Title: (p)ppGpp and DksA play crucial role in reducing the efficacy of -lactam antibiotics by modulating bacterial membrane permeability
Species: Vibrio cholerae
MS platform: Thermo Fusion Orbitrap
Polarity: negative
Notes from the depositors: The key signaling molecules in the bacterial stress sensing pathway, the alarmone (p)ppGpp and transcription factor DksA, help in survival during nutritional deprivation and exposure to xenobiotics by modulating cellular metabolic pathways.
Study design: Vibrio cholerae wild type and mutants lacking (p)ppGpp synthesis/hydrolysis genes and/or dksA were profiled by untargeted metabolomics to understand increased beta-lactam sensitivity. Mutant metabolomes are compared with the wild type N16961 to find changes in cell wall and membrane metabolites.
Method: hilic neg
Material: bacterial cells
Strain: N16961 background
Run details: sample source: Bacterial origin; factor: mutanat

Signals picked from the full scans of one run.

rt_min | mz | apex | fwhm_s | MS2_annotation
1.64 | 182.8345 | 1.0e5 | 11 |
1.64 | 345.0609 | 9.9e4 | 18 | C12H14ClN4O6-
1.64 | 135.8946 | 9.8e4 | 18 |
1.64 | 184.8315 | 9.6e4 | 11 |
1.64 | 277.0599 | 9.0e4 | 12 |
1.64 | 162.8422 | 8.4e4 | 16 |
1.64 | 164.8394 | 8.2e4 | 12 |
1.64 | 220.9711 | 8.1e4 | 16 |
1.64 | 161.0091 | 7.8e4 | 23 | C5H5O6-
1.64 | 164.8361 | 5.9e4 | 21 |
1.64 | 194.9059 | 5.9e4 | 7 |
1.67 | 108.9018 | 8.5e5 | 41 |
1.67 | 309.0842 | 3.3e5 | 18 | C12H13N4O6-
1.67 | 112.8958 | 1.0e5 | 41 |
1.70 | 110.8989 | 5.7e5 | 41 |
1.73 | 158.9390 | 6.0e4 | 37 |
1.76 | 165.0192 | 7.7e4 | 9 |
1.79 | 111.0198 | 5.3e6 | 16 | C4H3N2O2-
1.79 | 166.0509 | 1.0e5 | 14 |
1.79 | 146.9965 | 7.5e4 | 16 |
1.79 | 308.2364 | 6.6e4 | 16 |
1.82 | 137.0355 | 1.4e5 | 27 | C6H5N2O2-
1.88 | 263.0442 | 1.1e5 | 27 |
2.00 | 840.0036 | 7.4e4 | 21 |
2.00 | 838.6723 | 5.8e4 | 21 |
2.03 | 478.2941 | 2.8e5 | 11 | LPE 18:1, C23H46NO7P [M-H]-
2.03 | 836.6752 | 6.1e4 | 21 |
2.06 | 123.9491 | 1.1e5 | 21 |
2.06 | 89.9695 | 1.0e5 | 21 |
2.06 | 197.9732 | 8.0e4 | 21 |
2.06 | 695.3332 | 6.2e4 | 20 |
2.06 | 694.0018 | 6.2e4 | 21 |
2.09 | 452.2785 | 4.4e5 | 12 | LPE 16:0, C21H44NO7P [M-H]-
2.09 | 70.9459 | 3.9e5 | 21 |
2.09 | 142.9728 | 3.2e5 | 21 |
2.09 | 72.9429 | 3.1e5 | 23 |
2.09 | 140.9757 | 3.1e5 | 21 |
2.09 | 195.9761 | 1.7e5 | 21 |
2.09 | 87.9724 | 1.6e5 | 20 |
2.09 | 193.9791 | 1.2e5 | 21 |
2.09 | 838.0064 | 1.2e5 | 21 |
2.09 | 125.9462 | 1.1e5 | 21 |
2.09 | 144.9698 | 1.0e5 | 21 |
2.09 | 836.0094 | 9.4e4 | 21 |
2.09 | 365.2466 | 7.6e4 | 30 |
2.09 | 94.9903 | 6.5e4 | 18 |
2.09 | 694.6676 | 6.5e4 | 20 |
2.09 | 462.9897 | 6.0e4 | 21 |
2.11 | 450.2628 | 2.1e5 | 16 | LPE 16:1, C21H42NO7P [M-H]-
2.11 | 80.9747 | 9.8e4 | 16 |
2.14 | 117.0192 | 1.1e5 | 14 |
2.17 | 144.0301 | 8.7e4 | 7 | C5H6NO4-
2.17 | 75.0086 | 5.7e4 | 20 |
2.20 | 229.1558 | 3.0e5 | 9 | C11H21N2O3-
2.20 | 298.0700 | 2.6e5 | 12 |
2.20 | 190.0179 | 1.9e5 | 12 | C6H8NO4S-
2.20 | 162.8422 | 8.7e4 | 9 |
2.20 | 184.9858 | 6.7e4 | 27 |
2.20 | 220.9711 | 6.6e4 | 11 |
2.20 | 168.0335 | 5.9e4 | 7 |
2.23 | 101.0242 | 1.2e6 | 11 | C4H5O3-
2.23 | 257.0435 | 7.6e5 | 14 |
2.23 | 293.0548 | 4.1e5 | 12 | C10H14ClN2O6-
2.23 | 360.0718 | 2.7e5 | 11 | C12H15ClN5O6-
2.23 | 258.7643 | 1.3e5 | 12 |
2.23 | 332.6970 | 1.2e5 | 14 |
2.23 | 334.6943 | 1.1e5 | 12 |
2.23 | 256.7672 | 9.1e4 | 14 |
2.23 | 135.8946 | 8.7e4 | 18 |
2.23 | 182.8345 | 8.2e4 | 14 |
2.23 | 184.8315 | 7.9e4 | 12 |
2.23 | 164.8394 | 7.4e4 | 9 |
2.23 | 260.7616 | 6.8e4 | 14 |
2.23 | 330.6999 | 6.3e4 | 14 |
2.26 | 122.0246 | 1.1e7 | 9 |
2.26 | 78.0347 | 6.3e4 | 9 |
2.29 | 133.0505 | 5.5e5 | 14 |
2.29 | 195.9573 | 2.0e5 | 9 |
2.29 | 116.9284 | 1.8e5 | 16 |
2.29 | 283.0128 | 1.1e5 | 7 |
2.29 | 220.0018 | 9.8e4 | 11 |
2.29 | 282.8664 | 5.7e4 | 9 |
2.29 | 205.9861 | 5.7e4 | 9 |
2.32 | 324.0951 | 3.2e5 | 41 | C12H14N5O6-
2.32 | 134.0471 | 1.8e5 | 27 |
2.32 | 197.8079 | 1.0e5 | 28 |
2.35 | 151.0611 | 8.6e4 | 18 |
2.35 | 195.8108 | 8.0e4 | 28 |
2.38 | 366.0944 | 1.5e5 | 7 |
2.38 | 318.8731 | 6.2e4 | 25 |
2.41 | 145.0505 | 1.5e6 | 11 | C6H9O4-
2.41 | 282.8964 | 1.1e5 | 27 |
2.41 | 171.0078 | 1.1e5 | 28 |
2.41 | 284.8936 | 7.6e4 | 27 |
2.41 | 127.0399 | 6.6e4 | 11 |
2.41 | 320.8703 | 6.5e4 | 25 |
2.41 | 115.0035 | 6.2e4 | 25 |
2.44 | 135.0311 | 4.9e6 | 25 | C5H3N4O-
2.44 | 155.0097 | 5.0e5 | 9 | C5H3N2O4-
2.44 | 399.0795 | 2.6e5 | 9 |
2.44 | 136.0281 | 6.8e4 | 25 |
2.44 | 92.0252 | 6.8e4 | 25 |
2.47 | 341.0394 | 6.7e4 | 23 |
2.47 | 161.0454 | 6.1e4 | 30 |
2.47 | 281.0431 | 5.8e4 | 28 |
2.50 | 89.0242 | 2.4e6 | 11 |
2.50 | 162.9569 | 8.7e4 | 9 |
2.50 | 329.1104 | 7.3e4 | 12 |
2.50 | 263.0191 | 6.4e4 | 11 |
2.53 | 333.0941 | 6.6e5 | 11 | C12H17N2O9-
2.56 | 303.0835 | 4.3e5 | 25 |
2.59 | 243.0624 | 4.2e6 | 25 |
2.62 | 279.0391 | 6.7e6 | 27 |
2.62 | 231.0446 | 5.7e4 | 11 |
2.65 | 306.0580 | 2.8e5 | 28 |
2.65 | 208.9638 | 1.3e5 | 25 |
2.65 | 379.1009 | 1.1e5 | 21 |
2.65 | 316.9949 | 6.9e4 | 23 |
2.65 | 215.1402 | 6.2e4 | 9 |
2.65 | 200.0565 | 5.6e4 | 25 |
2.68 | 289.0678 | 4.3e5 | 23 |
2.68 | 327.0238 | 7.6e4 | 23 |
2.74 | 518.1629 | 4.8e5 | 9 |
2.76 | 274.0935 | 6.7e6 | 9 | C11H16NO7-
2.76 | 549.1940 | 7.9e5 | 7 | C22H33N2O14-
2.76 | 310.0701 | 6.5e5 | 9 | C11H17ClNO7-
2.76 | 348.0259 | 1.9e5 | 9 |
2.76 | 421.9586 | 6.9e4 | 9 |
2.76 | 128.9594 | 6.7e4 | 19 |
2.76 | 161.0090 | 5.9e4 | 32 |
2.79 | 337.0890 | 1.9e5 | 9 | C11H17N2O10-
2.79 | 326.1107 | 1.7e5 | 28 |
2.79 | 312.0951 | 1.0e5 | 19 |
2.79 | 374.0187 | 6.0e4 | 9 |
2.82 | 302.0663 | 4.2e5 | 9 |
2.82 | 145.0505 | 1.1e5 | 7 | C6H9O4-
2.82 | 266.0896 | 7.6e4 | 27 |
2.82 | 187.0192 | 6.8e4 | 21 |
2.85 | 218.1035 | 2.8e6 | 9 |
2.85 | 254.0802 | 3.7e5 | 7 | C9H17NO5 [M+Cl]-
2.85 | 251.0787 | 2.8e5 | 30 | Deoxyinosine, C10H12N4O4 [M-H]-
2.85 | 160.0614 | 2.1e5 | 7 |
2.85 | 256.0772 | 1.2e5 | 7 |
2.85 | 281.0992 | 7.4e4 | 7 |
2.88 | 300.1818 | 4.9e5 | 7 | C15H26NO5-
2.88 | 152.9957 | 3.9e5 | 5 |
2.88 | 231.1351 | 3.4e5 | 7 | C10H19N2O4-
2.88 | 197.0092 | 1.3e5 | 7 |
2.88 | 88.0402 | 6.9e4 | 9 |
2.88 | 302.1723 | 6.5e4 | 7 |
2.91 | 128.0352 | 5.7e6 | 7 |
2.91 | 146.0457 | 1.5e6 | 7 |
2.91 | 137.0355 | 1.2e6 | 7 | C6H5N2O2-
2.91 | 177.0404 | 6.6e5 | 11 | 2-keto-3-deoxy-d-gluconic acid, C6H10O6 [M-H]-
2.91 | 288.1567 | 4.2e5 | 7 | C12H22N3O5-
2.91 | 185.0221 | 3.8e5 | 16 | C4H10O6P-
2.91 | 217.1195 | 3.6e5 | 9 | C9H17N2O4-
2.91 | 131.0348 | 2.1e5 | 20 | C5H7O4-
2.91 | 200.0565 | 1.8e5 | 9 |
2.91 | 188.0928 | 1.7e5 | 7 | C8H14NO4-
2.91 | 93.0456 | 1.5e5 | 5 |
2.91 | 187.0975 | 1.5e5 | 9 |
2.91 | 116.0352 | 1.4e5 | 7 | C4H6NO3-
2.91 | 485.2731 | 1.2e5 | 7 |
2.91 | 201.9679 | 1.2e5 | 5 |
2.91 | 201.1245 | 1.1e5 | 9 |
2.91 | 244.1304 | 1.0e5 | 12 | C10H18N3O4-
2.91 | 187.1088 | 1.0e5 | 7 |
2.91 | 324.1334 | 9.0e4 | 5 |
2.91 | 132.0301 | 9.0e4 | 5 |
2.91 | 492.2136 | 8.5e4 | 7 |
2.91 | 171.0298 | 8.1e4 | 7 |
2.91 | 74.0246 | 7.5e4 | 7 |
2.91 | 343.1989 | 5.9e4 | 7 |
2.94 | 105.0192 | 6.8e5 | 14 | C3H5O4-
2.94 | 187.0724 | 2.8e5 | 7 | C7H11N2O4-
2.94 | 283.0686 | 2.6e5 | 7 |
2.94 | 258.1461 | 2.5e5 | 7 | C11H20N3O4-
2.94 | 87.0086 | 1.4e5 | 12 |
2.94 | 359.1251 | 9.1e4 | 7 |
2.94 | 274.1411 | 6.9e4 | 7 |
2.97 | 422.3278 | 6.9e5 | 7 |
2.97 | 149.0454 | 2.1e5 | 18 |
2.97 | 75.0086 | 1.3e5 | 12 |
2.97 | 209.0667 | 1.1e5 | 18 |
2.97 | 227.1402 | 9.3e4 | 16 |
2.97 | 246.0443 | 7.4e4 | 9 |
2.97 | 173.0567 | 7.2e4 | 7 |
2.97 | 113.0242 | 6.2e4 | 35 |
3.00 | 301.1407 | 5.9e4 | 7 |
3.03 | 96.9696 | 5.8e4 | 20 |
3.03 | 216.0878 | 5.6e4 | 9 |
3.06 | 215.0674 | 1.5e6 | 9 | C8H11N2O5-
3.06 | 110.0358 | 1.2e6 | 20 | C4H4N3O-
3.06 | 289.0001 | 6.8e4 | 7 |
3.06 | 185.0567 | 6.7e4 | 11 |
3.06 | 311.1688 | 5.6e4 | 133 |
3.09 | 108.9018 | 2.3e5 | 16 |
3.09 | 216.0514 | 2.2e5 | 12 | C8H10NO6-
3.09 | 110.8988 | 1.6e5 | 16 |
